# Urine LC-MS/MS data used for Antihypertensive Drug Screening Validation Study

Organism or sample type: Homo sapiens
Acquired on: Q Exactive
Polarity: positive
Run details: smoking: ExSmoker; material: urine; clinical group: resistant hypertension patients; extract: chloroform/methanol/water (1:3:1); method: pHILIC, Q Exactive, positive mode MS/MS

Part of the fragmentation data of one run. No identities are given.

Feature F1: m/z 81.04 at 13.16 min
m/z 53.9976 intensidad 36
m/z 54.0343 intensidad 100

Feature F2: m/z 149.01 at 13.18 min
m/z 62.9294 intensidad 51
m/z 73.0649 intensidad 7
m/z 121.9654 intensidad 6
m/z 125.9976 intensidad 100
m/z 146.9973 intensidad 6
m/z 149.0126 intensidad 20

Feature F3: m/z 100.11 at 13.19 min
m/z 55.0547 intensidad 43
m/z 56.0497 intensidad 4
m/z 72.0810 intensidad 29
m/z 83.0857 intensidad 11
m/z 100.1123 intensidad 100

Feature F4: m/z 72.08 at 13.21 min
m/z 53.0389 intensidad 1
m/z 55.0547 intensidad 30
m/z 56.0497 intensidad 1
m/z 57.0578 intensidad 15
m/z 72.0810 intensidad 100

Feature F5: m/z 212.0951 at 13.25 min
m/z 53.0023 intensidad 1
m/z 58.0653 intensidad 16
m/z 59.0493 intensidad 3
m/z 70.0649 intensidad 1
m/z 72.0806 intensidad 11
m/z 88.0755 intensidad 3
m/z 90.0914 intensidad 8
m/z 123.0108 intensidad 12
m/z 168.0688 intensidad 4
m/z 212.0959 intensidad 100

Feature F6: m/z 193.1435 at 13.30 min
m/z 59.0494 intensidad 100
m/z 91.1055 intensidad 3
m/z 110.0597 intensidad 16
m/z 152.0713 intensidad 19

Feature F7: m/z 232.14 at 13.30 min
m/z 60.0558 intensidad 12
m/z 70.0650 intensidad 100
m/z 70.9539 intensidad 5
m/z 215.1162 intensidad 10
m/z 232.1395 intensidad 72

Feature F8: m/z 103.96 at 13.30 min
m/z 58.0656 intensidad 100
m/z 62.9819 intensidad 37
m/z 86.0604 intensidad 10

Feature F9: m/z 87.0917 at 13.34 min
m/z 53.0390 intensidad 12
m/z 58.0655 intensidad 5
m/z 70.0650 intensidad 100
m/z 87.0919 intensidad 15

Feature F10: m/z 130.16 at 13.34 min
m/z 57.0700 intensidad 15
m/z 58.0655 intensidad 6
m/z 74.0964 intensidad 7
m/z 84.0809 intensidad 10
m/z 100.9856 intensidad 6
m/z 101.0646 intensidad 7
m/z 117.8769 intensidad 8
m/z 130.1585 intensidad 100

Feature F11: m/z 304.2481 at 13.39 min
m/z 53.0027 intensidad 5
m/z 55.0547 intensidad 13
m/z 69.0700 intensidad 79
m/z 83.0858 intensidad 4
m/z 111.1164 intensidad 100
m/z 199.1685 intensidad 12

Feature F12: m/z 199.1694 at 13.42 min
m/z 53.0026 intensidad 9
m/z 55.0548 intensidad 16
m/z 69.0700 intensidad 100
m/z 71.0492 intensidad 2
m/z 83.0858 intensidad 3
m/z 111.1163 intensidad 73
m/z 158.1549 intensidad 2

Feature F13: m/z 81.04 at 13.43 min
m/z 53.9976 intensidad 27
m/z 54.0342 intensidad 100

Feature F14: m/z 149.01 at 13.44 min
m/z 62.9295 intensidad 43
m/z 65.0386 intensidad 3
m/z 73.0649 intensidad 5
m/z 80.9396 intensidad 4
m/z 110.8812 intensidad 4
m/z 121.9667 intensidad 6
m/z 125.9976 intensidad 100
m/z 149.0126 intensidad 17

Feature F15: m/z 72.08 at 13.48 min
m/z 53.0027 intensidad 1
m/z 55.0548 intensidad 30
m/z 56.0498 intensidad 3
m/z 57.0574 intensidad 16
m/z 72.0811 intensidad 100

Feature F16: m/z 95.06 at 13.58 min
m/z 53.9977 intensidad 100
m/z 54.0343 intensidad 53
m/z 54.0775 intensidad 4
m/z 68.0496 intensidad 10
m/z 95.0600 intensidad 81

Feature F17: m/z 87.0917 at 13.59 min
m/z 53.0390 intensidad 11
m/z 58.0652 intensidad 6
m/z 70.0650 intensidad 100
m/z 87.0919 intensidad 16

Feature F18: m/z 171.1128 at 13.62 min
m/z 57.0578 intensidad 10
m/z 72.0445 intensidad 22
m/z 84.0810 intensidad 8
m/z 89.0707 intensidad 10
m/z 100.0754 intensidad 57
m/z 108.0805 intensidad 8
m/z 111.0918 intensidad 15
m/z 113.1069 intensidad 10
m/z 125.1075 intensidad 100
m/z 171.1131 intensidad 86

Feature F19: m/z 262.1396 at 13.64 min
m/z 56.0497 intensidad 5
m/z 70.0288 intensidad 6
m/z 74.0238 intensidad 5
m/z 84.0811 intensidad 100
m/z 129.1016 intensidad 8
m/z 130.0868 intensidad 8
m/z 147.1124 intensidad 9
m/z 244.1286 intensidad 5
m/z 245.1156 intensidad 14
m/z 262.1389 intensidad 29

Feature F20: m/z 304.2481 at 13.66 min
m/z 53.0024 intensidad 6
m/z 55.0545 intensidad 12
m/z 69.0701 intensidad 81
m/z 83.0858 intensidad 3
m/z 111.1165 intensidad 100
m/z 199.1689 intensidad 12

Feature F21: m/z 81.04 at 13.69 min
m/z 53.9977 intensidad 32
m/z 54.0343 intensidad 100

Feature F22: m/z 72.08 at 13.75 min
m/z 53.0389 intensidad 1
m/z 55.0547 intensidad 28
m/z 56.0497 intensidad 3
m/z 57.0578 intensidad 15
m/z 72.0810 intensidad 100

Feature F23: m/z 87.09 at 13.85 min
m/z 53.0389 intensidad 11
m/z 58.0656 intensidad 6
m/z 70.0649 intensidad 100
m/z 74.0964 intensidad 6
m/z 87.0918 intensidad 16

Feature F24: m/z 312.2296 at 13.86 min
m/z 56.9652 intensidad 20
m/z 74.9753 intensidad 3
m/z 98.9838 intensidad 100
m/z 116.9957 intensidad 3
m/z 155.0472 intensidad 4
m/z 224.9927 intensidad 15
m/z 243.0037 intensidad 4

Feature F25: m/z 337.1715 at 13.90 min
m/z 60.0558 intensidad 15
m/z 70.0649 intensidad 82
m/z 72.0810 intensidad 17
m/z 84.0810 intensidad 19
m/z 100.0764 intensidad 6
m/z 112.0758 intensidad 6
m/z 112.0870 intensidad 17
m/z 257.1604 intensidad 8
m/z 319.1609 intensidad 6
m/z 337.1724 intensidad 100

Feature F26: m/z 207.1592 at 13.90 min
m/z 55.0543 intensidad 11
m/z 57.0700 intensidad 28
m/z 89.0598 intensidad 100
m/z 101.0964 intensidad 8
m/z 107.0604 intensidad 7
m/z 107.0698 intensidad 7
m/z 124.0880 intensidad 9
m/z 133.0859 intensidad 26
m/z 151.0959 intensidad 11
m/z 195.1490 intensidad 9

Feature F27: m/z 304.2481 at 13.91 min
m/z 53.0027 intensidad 5
m/z 55.0547 intensidad 13
m/z 69.0700 intensidad 79
m/z 83.0858 intensidad 3
m/z 111.1164 intensidad 100
m/z 199.1686 intensidad 12

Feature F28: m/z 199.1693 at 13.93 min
m/z 53.0024 intensidad 9
m/z 55.0544 intensidad 13
m/z 69.0701 intensidad 100
m/z 111.1164 intensidad 61

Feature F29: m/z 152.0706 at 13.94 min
m/z 65.0387 intensidad 22
m/z 69.0699 intensidad 11
m/z 90.0661 intensidad 4
m/z 92.0497 intensidad 7
m/z 110.0597 intensidad 100
m/z 111.0442 intensidad 19
m/z 152.0712 intensidad 73

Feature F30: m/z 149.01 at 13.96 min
m/z 59.0494 intensidad 3
m/z 62.9293 intensidad 46
m/z 67.8998 intensidad 3
m/z 73.0650 intensidad 6
m/z 107.9868 intensidad 3
m/z 125.9976 intensidad 100
